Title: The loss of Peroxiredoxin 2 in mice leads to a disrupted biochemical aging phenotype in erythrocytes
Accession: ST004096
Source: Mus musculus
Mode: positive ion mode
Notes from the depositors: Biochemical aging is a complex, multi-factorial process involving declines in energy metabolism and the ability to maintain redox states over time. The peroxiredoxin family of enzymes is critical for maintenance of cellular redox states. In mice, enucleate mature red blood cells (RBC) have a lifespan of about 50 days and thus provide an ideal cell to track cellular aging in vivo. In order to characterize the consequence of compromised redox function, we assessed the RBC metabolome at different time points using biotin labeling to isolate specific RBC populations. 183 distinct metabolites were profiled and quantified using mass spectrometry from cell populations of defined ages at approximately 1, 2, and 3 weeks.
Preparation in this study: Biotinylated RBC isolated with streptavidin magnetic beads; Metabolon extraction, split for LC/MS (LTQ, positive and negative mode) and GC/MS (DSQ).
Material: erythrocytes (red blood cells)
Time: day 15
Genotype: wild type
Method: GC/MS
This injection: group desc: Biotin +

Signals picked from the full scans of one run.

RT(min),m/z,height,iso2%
6.19,161.2,2.5e5,-
6.19,102.1,2.5e5,-
6.19,220.1,2.4e5,-
6.19,280.4,2.4e5,-
6.19,166.1,2.1e5,-
6.19,56.1,2.0e5,-
6.19,113.0,2.0e5,-
6.19,101.1,2.0e5,-
6.19,187.1,1.8e5,-
6.19,106.1,1.8e5,-
6.19,63.1,1.8e5,-
6.19,289.0,1.7e5,-
6.19,163.9,1.7e5,-
6.19,288.1,1.7e5,-
6.19,51.1,1.5e5,-
6.19,66.1,1.4e5,-
6.19,86.3,1.3e5,-
6.19,307.6,1.2e5,-
6.19,289.6,1.2e5,-
6.19,126.2,1.1e5,-
6.19,219.3,1.1e5,-
6.19,308.6,1.0e5,-
6.19,277.9,9.8e4,-
6.19,109.1,9.6e4,-
6.19,159.2,9.6e4,-
6.19,257.1,9.6e4,-
6.19,96.0,9.3e4,-
6.19,112.2,9.1e4,-
6.19,237.1,8.9e4,-
6.19,107.9,8.0e4,-
6.19,96.8,7.8e4,-
6.19,52.1,7.2e4,-
6.19,68.0,6.8e4,-
6.19,204.3,2.6e5,-
6.19,129.2,2.3e5,-
6.19,186.1,8.8e4,-
6.19,88.0,8.7e4,-
6.19,127.2,7.8e4,-
6.19,67.1,7.8e4,-
6.19,53.1,6.7e4,-
6.19,50.3,6.6e4,-
6.19,201.2,6.6e4,-
6.20,218.2,1.7e5,-
6.20,158.1,1.1e5,-
6.20,160.6,7.2e4,-
6.21,341.2,6.0e4,-
6.21,69.1,1.9e5,-
6.21,98.1,9.7e4,-
6.21,159.3,7.3e4,-
6.22,144.1,2.0e5,-
6.22,84.1,9.5e4,-
6.22,141.2,7.1e4,-
6.22,143.2,1.1e5,-
6.22,126.8,7.9e4,-
6.22,68.0,6.2e4,-
6.23,100.1,2.9e5,-
6.23,156.1,8.8e4,-
6.24,206.0,6.7e4,-
6.25,206.5,1.0e5,-
6.25,144.9,8.2e4,-
6.27,78.0,6.3e4,-
6.28,132.8,7.0e4,-
6.31,206.4,1.0e5,-
6.31,188.2,9.1e4,-
6.31,68.7,9.6e4,-
6.31,96.1,7.6e4,-
6.32,146.1,7.9e4,-
6.32,71.9,1.1e5,-
6.33,76.4,1.2e5,-
6.34,282.1,6.1e4,-
6.34,145.9,6.3e4,-
6.34,55.1,6.2e4,-
6.36,72.6,2.9e5,-
6.40,298.4,7.9e4,-
6.40,266.2,1.1e5,-
6.40,132.7,6.6e4,-
6.41,316.2,2.2e5,16
6.41,173.8,9.4e4,-
6.41,100.1,9.4e4,-
6.41,221.2,8.4e4,-
6.41,151.2,7.8e4,-
6.41,178.1,6.2e4,-
6.41,168.2,6.1e4,-
6.42,267.2,6.7e4,-
6.42,141.1,1.5e5,-
6.42,148.1,1.3e5,-
6.42,216.1,8.9e4,-
6.42,131.0,7.5e4,-
6.43,140.4,1.3e5,-
6.43,59.1,9.8e4,-
6.43,66.2,9.2e4,-
6.43,221.2,8.8e4,-
6.43,188.5,6.9e4,-
6.44,209.1,1.1e5,-
6.44,206.1,1.1e5,-
6.44,192.2,9.8e4,-
6.44,301.1,7.8e4,-
6.44,87.0,6.8e4,-
6.45,96.2,1.0e5,-
6.45,429.1,8.5e4,-
